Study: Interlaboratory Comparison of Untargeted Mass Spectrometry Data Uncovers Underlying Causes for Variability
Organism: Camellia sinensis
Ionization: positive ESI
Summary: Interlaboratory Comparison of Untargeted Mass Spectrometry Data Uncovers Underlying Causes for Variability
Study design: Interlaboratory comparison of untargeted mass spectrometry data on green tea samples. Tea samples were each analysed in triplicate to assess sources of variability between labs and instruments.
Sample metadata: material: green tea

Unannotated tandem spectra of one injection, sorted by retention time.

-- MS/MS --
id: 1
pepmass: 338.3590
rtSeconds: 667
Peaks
83.086: 405
95.086: 284
97.102: 506
109.101: 266
111.118: 329
114.092: 244
121.102: 216
128.108: 212
135.117: 341
149.133: 261
256.263: 269
303.305: 803
321.315: 999
322.319: 237

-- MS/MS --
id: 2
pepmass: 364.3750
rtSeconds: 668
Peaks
83.086: 643
97.101: 237
100.113: 831
111.117: 204
128.109: 140
149.131: 165
247.242: 333
265.251: 267
282.279: 999
283.280: 187
284.294: 242
324.985: 132
326.341: 132
326.967: 331

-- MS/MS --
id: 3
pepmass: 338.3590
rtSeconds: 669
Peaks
83.086: 416
95.086: 290
97.102: 515
109.102: 225
111.117: 338
114.093: 259
121.102: 232
128.107: 215
135.118: 336
149.133: 283
303.305: 821
304.308: 224
321.315: 999
322.319: 246

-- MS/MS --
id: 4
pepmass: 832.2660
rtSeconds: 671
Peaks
221.085: 238
281.052: 326
282.051: 82
295.104: 68
341.018: 61
355.070: 999
356.071: 336
357.068: 186
415.039: 83
429.090: 168
430.089: 66
503.108: 133
504.108: 66
577.126: 56

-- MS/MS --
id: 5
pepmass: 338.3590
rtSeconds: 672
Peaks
81.070: 214
83.086: 419
95.086: 290
97.102: 533
109.102: 276
111.117: 329
114.092: 263
128.107: 248
135.117: 303
149.133: 278
256.263: 430
303.304: 752
321.315: 999
322.319: 258

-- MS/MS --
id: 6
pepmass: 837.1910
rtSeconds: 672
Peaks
221.085: 17
281.052: 22
283.047: 20
355.071: 69
356.073: 55
357.069: 92
358.067: 41
359.067: 31
469.334: 17
579.277: 17
613.477: 115
614.485: 40
835.569: 17
837.197: 999

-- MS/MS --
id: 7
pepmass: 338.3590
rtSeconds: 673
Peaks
83.086: 391
95.086: 267
97.102: 542
109.102: 250
111.117: 361
114.092: 288
121.102: 233
128.108: 238
135.118: 318
149.133: 278
256.264: 685
303.306: 834
321.316: 999
322.320: 327

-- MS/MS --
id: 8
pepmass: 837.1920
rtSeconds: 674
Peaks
221.085: 20
281.053: 14
283.046: 24
355.068: 46
356.069: 42
357.067: 57
358.071: 32
359.065: 32
393.297: 24
449.357: 13
469.328: 14
613.479: 84
614.482: 25
837.195: 999

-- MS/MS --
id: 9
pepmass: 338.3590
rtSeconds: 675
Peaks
81.070: 228
83.086: 425
95.086: 293
97.102: 551
109.103: 258
111.117: 373
114.092: 239
121.101: 224
128.108: 233
135.118: 340
149.133: 327
256.264: 707
303.305: 880
321.316: 999

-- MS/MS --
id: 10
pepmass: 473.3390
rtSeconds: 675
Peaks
305.130: 51
361.193: 999
362.196: 252
363.171: 32
363.201: 31
417.255: 897
418.259: 274
419.259: 46

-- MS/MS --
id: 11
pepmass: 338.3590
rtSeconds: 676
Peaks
83.086: 457
95.086: 316
97.102: 488
109.101: 262
111.117: 326
114.092: 250
121.102: 272
135.117: 369
149.133: 322
163.148: 265
256.264: 676
303.305: 910
321.315: 999
322.318: 279

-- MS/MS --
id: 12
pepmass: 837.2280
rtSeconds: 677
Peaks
221.086: 277
222.086: 181
281.051: 297
282.053: 173
283.050: 294
355.071: 890
356.071: 578
357.070: 999
358.069: 339
359.067: 352
431.086: 172
613.480: 945
614.481: 372
835.575: 355

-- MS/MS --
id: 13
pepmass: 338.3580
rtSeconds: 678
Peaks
83.086: 417
95.086: 272
97.102: 498
109.101: 248
111.118: 292
114.092: 248
125.133: 212
128.109: 247
135.117: 338
149.133: 262
256.263: 813
303.305: 863
321.315: 999
322.318: 246

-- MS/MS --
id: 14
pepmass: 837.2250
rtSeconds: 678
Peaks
221.083: 304
281.047: 192
283.048: 222
355.070: 857
356.069: 691
357.066: 999
358.068: 454
359.064: 387
431.088: 232
506.101: 225
613.481: 993
614.481: 257
835.549: 197
835.583: 477

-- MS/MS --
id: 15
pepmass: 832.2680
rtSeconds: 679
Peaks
221.085: 262
281.051: 313
282.051: 88
295.105: 61
341.017: 55
355.070: 999
356.071: 320
357.068: 194
415.036: 74
429.089: 156
430.090: 56
503.109: 134
504.108: 56
577.127: 60

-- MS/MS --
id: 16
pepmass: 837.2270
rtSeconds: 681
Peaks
221.084: 226
223.083: 359
281.054: 336
282.052: 200
283.051: 434
355.069: 750
356.072: 659
357.069: 999
358.067: 604
359.065: 307
430.089: 170
613.478: 590
614.489: 255
835.572: 247

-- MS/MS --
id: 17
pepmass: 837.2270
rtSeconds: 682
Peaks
221.083: 245
222.085: 271
281.052: 396
282.050: 261
283.051: 251
355.070: 977
356.073: 601
357.067: 999
358.070: 626
359.071: 340
431.086: 213
613.481: 594
614.487: 219
835.618: 144

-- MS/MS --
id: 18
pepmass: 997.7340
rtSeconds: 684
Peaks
997.601: 11
997.700: 999
997.792: 26

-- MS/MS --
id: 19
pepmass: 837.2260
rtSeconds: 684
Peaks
221.084: 194
281.051: 327
282.052: 181
283.052: 388
355.072: 608
356.072: 515
357.069: 999
358.069: 575
359.064: 427
505.106: 199
613.473: 303
614.481: 222
658.577: 166
835.571: 234

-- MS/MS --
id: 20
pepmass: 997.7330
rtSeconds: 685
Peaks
997.604: 9
997.699: 999
997.794: 26

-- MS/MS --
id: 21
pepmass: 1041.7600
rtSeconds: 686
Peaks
1041.630: 11
1041.726: 999
1041.821: 30

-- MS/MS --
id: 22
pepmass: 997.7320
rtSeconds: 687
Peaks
997.605: 8
997.699: 999
997.795: 27

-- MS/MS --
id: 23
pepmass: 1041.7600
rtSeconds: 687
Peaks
1041.632: 11
1041.726: 999
1041.822: 28

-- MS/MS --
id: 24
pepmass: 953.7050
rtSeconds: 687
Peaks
953.500: 6
953.581: 10
953.674: 999
953.768: 26

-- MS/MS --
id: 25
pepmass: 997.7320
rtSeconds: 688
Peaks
997.598: 8
997.699: 999
997.799: 24

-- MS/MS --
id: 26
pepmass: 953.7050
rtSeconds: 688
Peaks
953.504: 7
953.578: 7
953.673: 999
953.771: 22

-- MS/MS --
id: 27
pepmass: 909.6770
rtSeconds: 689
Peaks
909.544: 18
909.646: 999
909.738: 28

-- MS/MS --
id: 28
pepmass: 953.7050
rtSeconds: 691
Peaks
953.508: 8
953.582: 6
953.674: 999
953.772: 23

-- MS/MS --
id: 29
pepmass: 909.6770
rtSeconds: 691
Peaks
909.540: 9
909.648: 999
909.747: 17
910.056: 7

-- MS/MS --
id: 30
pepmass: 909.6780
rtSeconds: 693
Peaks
909.543: 10
909.648: 999
909.745: 20

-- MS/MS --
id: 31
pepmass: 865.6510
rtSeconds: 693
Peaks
865.520: 7
865.622: 999
865.718: 16
866.022: 6

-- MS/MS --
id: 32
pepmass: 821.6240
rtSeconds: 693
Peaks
821.508: 7
821.596: 999
821.687: 23

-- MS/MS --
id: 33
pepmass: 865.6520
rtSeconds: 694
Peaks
865.516: 10
865.622: 999
865.715: 18

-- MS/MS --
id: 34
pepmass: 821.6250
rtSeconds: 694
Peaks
821.512: 9
821.596: 999
821.683: 26

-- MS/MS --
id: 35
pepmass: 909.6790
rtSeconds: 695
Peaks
286.989: 71
288.923: 106
573.038: 89
631.253: 175
632.252: 127
781.574: 113
781.607: 98
781.648: 85
845.494: 99
861.472: 154
863.425: 73
869.445: 78
871.461: 999
872.457: 307

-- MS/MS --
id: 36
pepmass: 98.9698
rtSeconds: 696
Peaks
54.983: 455
70.015: 999
84.902: 553

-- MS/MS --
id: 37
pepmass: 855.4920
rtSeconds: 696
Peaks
283.021: 999
573.483: 448
577.237: 505
595.461: 320
597.478: 257
598.484: 241
599.225: 662
600.213: 224
629.462: 435
631.486: 526
645.039: 241
676.593: 221
837.470: 204
841.527: 304

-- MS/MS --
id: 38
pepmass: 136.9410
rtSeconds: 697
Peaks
80.974: 169
98.962: 999
98.985: 865
116.971: 31

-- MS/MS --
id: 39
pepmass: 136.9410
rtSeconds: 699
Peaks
80.974: 162
98.962: 430
98.985: 999

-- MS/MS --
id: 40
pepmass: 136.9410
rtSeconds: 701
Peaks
80.974: 160
98.962: 410
98.985: 999

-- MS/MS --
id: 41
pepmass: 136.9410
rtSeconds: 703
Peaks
80.974: 200
98.962: 423
98.985: 999

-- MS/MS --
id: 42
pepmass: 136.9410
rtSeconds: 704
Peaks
80.974: 199
98.962: 382
98.985: 999

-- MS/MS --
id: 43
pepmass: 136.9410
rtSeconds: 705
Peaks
80.974: 188
98.962: 356
98.985: 999

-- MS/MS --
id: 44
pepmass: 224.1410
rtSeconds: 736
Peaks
58.067: 64
79.055: 108
93.070: 289
97.969: 134
119.048: 64
121.066: 346
122.067: 36
141.938: 41
141.959: 49
165.056: 999
165.915: 62
166.061: 85
167.912: 123
168.946: 45

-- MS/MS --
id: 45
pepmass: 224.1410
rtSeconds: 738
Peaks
58.065: 41
79.057: 62
93.070: 325
94.072: 32
97.969: 96
101.951: 49
119.050: 47
121.065: 315
141.957: 67
165.055: 999
166.057: 138
167.912: 106

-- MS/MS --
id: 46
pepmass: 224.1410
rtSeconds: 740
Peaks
79.056: 62
93.071: 325
94.072: 37
97.969: 87
101.951: 72
119.050: 56
121.065: 301
141.959: 81
165.056: 999
165.912: 52
166.058: 87
167.914: 117
169.907: 35
185.903: 44

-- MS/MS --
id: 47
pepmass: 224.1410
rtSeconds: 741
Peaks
79.054: 81
93.070: 321
97.970: 94
101.951: 43
119.049: 51
121.065: 279
141.959: 69
149.902: 52
165.056: 999
165.915: 40
166.059: 111
167.914: 57

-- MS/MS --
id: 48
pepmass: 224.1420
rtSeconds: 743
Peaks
58.064: 45
60.080: 32
79.054: 66
93.071: 317
97.969: 101
101.950: 51
121.065: 268
141.958: 54
165.055: 999
166.059: 127
167.911: 98

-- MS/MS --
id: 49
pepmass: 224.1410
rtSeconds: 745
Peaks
58.066: 52
79.054: 77
91.053: 32
93.070: 380
97.969: 124
101.950: 57
121.066: 235
141.960: 60
165.056: 999
165.913: 39
166.060: 121
167.912: 86

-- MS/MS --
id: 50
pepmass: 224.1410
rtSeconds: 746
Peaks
58.065: 36
79.054: 61
91.056: 61
93.070: 312
97.969: 86
101.950: 55
119.049: 49
121.066: 274
141.962: 53
165.056: 999
166.059: 83
167.911: 59
185.903: 34

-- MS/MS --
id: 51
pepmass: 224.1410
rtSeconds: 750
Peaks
79.054: 68
93.071: 378
97.969: 224
101.952: 73
119.049: 36
121.066: 275
122.070: 52
141.960: 116
165.056: 999
165.911: 39
166.059: 99
167.912: 115
169.910: 36
182.962: 30

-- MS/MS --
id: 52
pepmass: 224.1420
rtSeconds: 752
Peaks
58.065: 41
60.082: 60
79.054: 68
93.071: 323
94.074: 45
97.970: 95
101.952: 52
121.065: 299
141.959: 69
145.929: 34
165.055: 999
166.059: 117
167.911: 75
190.935: 53

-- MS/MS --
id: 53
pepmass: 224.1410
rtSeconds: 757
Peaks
60.081: 34
79.054: 60
93.070: 303
97.969: 120
101.950: 63
119.048: 56
121.065: 279
141.960: 47
165.055: 999
166.060: 63
167.911: 69
168.947: 32

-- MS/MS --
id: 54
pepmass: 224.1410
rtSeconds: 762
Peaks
79.054: 60
93.071: 302
97.968: 87
101.949: 36
121.065: 238
137.967: 49
140.957: 40
141.960: 59
145.930: 34
149.907: 34
165.055: 999
166.058: 73
167.914: 66
185.905: 35

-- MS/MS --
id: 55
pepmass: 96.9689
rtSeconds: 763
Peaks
53.380: 196
80.781: 43
80.973: 999
80.983: 288
90.327: 64

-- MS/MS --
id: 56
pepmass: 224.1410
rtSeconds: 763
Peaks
58.066: 50
60.081: 33
79.056: 81
91.051: 35
93.070: 299
97.970: 67
101.951: 71
103.058: 30
121.065: 308
122.069: 38
153.910: 38
165.055: 999
166.058: 116
167.911: 75

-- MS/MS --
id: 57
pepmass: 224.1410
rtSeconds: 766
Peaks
58.065: 40
79.055: 115
93.071: 248
94.075: 34
97.969: 78
101.949: 30
119.048: 38
121.066: 173
141.957: 60
165.056: 999
166.059: 90
167.915: 44
182.964: 37
